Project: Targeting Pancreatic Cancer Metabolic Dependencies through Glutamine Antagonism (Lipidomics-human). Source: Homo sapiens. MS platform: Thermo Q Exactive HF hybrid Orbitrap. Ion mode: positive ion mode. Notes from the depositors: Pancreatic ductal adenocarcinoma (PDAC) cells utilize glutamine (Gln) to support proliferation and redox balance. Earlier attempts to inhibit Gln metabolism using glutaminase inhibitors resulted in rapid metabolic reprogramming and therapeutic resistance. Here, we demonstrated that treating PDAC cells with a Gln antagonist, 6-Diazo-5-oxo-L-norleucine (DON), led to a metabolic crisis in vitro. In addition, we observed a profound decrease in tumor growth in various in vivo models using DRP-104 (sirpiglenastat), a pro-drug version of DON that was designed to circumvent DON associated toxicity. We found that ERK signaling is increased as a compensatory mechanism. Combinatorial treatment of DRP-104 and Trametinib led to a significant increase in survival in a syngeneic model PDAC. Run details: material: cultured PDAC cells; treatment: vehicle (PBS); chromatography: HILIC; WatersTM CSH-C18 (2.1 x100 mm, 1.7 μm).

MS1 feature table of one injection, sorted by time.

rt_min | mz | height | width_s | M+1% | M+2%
12.86 | 761.284 | 3.3e4 | 28 | 104 | -
12.86 | 324.059 | 3.2e4 | 29 | - | -
12.86 | 203.956 | 3.1e4 | 52 | - | -
12.86 | 121.504 | 2.0e4 | 48 | - | -
12.88 | 158.129 | 7.3e4 | 20 | - | -
12.88 | 121.526 | 2.8e4 | 15 | - | -
12.88 | 379.037 | 2.1e4 | 13 | - | -
12.88 | 874.754 | 2.0e4 | 17 | - | -
12.90 | 870.180 | 1.0e5 | 44 | - | -
12.90 | 761.033 | 2.2e4 | 11 | - | -
12.90 | 395.002 | 2.0e4 | 10 | - | -
12.93 | 357.055 | 6.4e4 | 11 | - | -
12.93 | 869.608 | 4.0e4 | 50 | - | -
12.93 | 869.465 | 1.8e4 | 44 | - | -
12.95 | 171.960 | 1.1e5 | 57 | - | -
12.95 | 340.010 | 3.2e4 | 26 | - | -
12.95 | 305.001 | 2.8e4 | 28 | - | -
12.95 | 156.043 | 2.5e4 | 11 | - | -
12.95 | 156.113 | 2.3e4 | 18 | - | -
12.95 | 145.050 | 2.3e4 | 25 | - | -
12.95 | 874.467 | 2.3e4 | 43 | - | -
12.95 | 141.139 | 2.2e4 | 43 | - | -
12.95 | 293.084 | 1.9e4 | 14 | - | -
12.95 | 165.127 | 1.9e4 | 22 | - | -
12.97 | 283.019 | 1.1e5 | 24 | 7 | -
12.97 | 756.409 | 2.1e4 | 19 | - | -
13.00 | 203.172 | 3.1e4 | 10 | - | -
13.00 | 121.482 | 2.9e4 | 18 | - | -
13.04 | 243.027 | 7.8e4 | 33 | - | -
13.04 | 235.984 | 4.4e4 | 16 | - | -
13.04 | 874.180 | 2.6e4 | 26 | - | -
13.04 | 124.041 | 1.8e4 | 14 | - | -
13.06 | 109.029 | 1.6e5 | 28 | - | -
13.06 | 200.975 | 1.9e4 | 18 | - | -
13.06 | 866.038 | 1.9e4 | 22 | - | -
13.09 | 178.993 | 1.0e5 | 15 | - | -
13.09 | 214.002 | 5.3e4 | 14 | - | -
13.09 | 129.066 | 2.0e4 | 259 | - | -
13.11 | 122.027 | 4.8e4 | 48 | - | -
13.11 | 234.950 | 2.3e4 | 18 | - | -
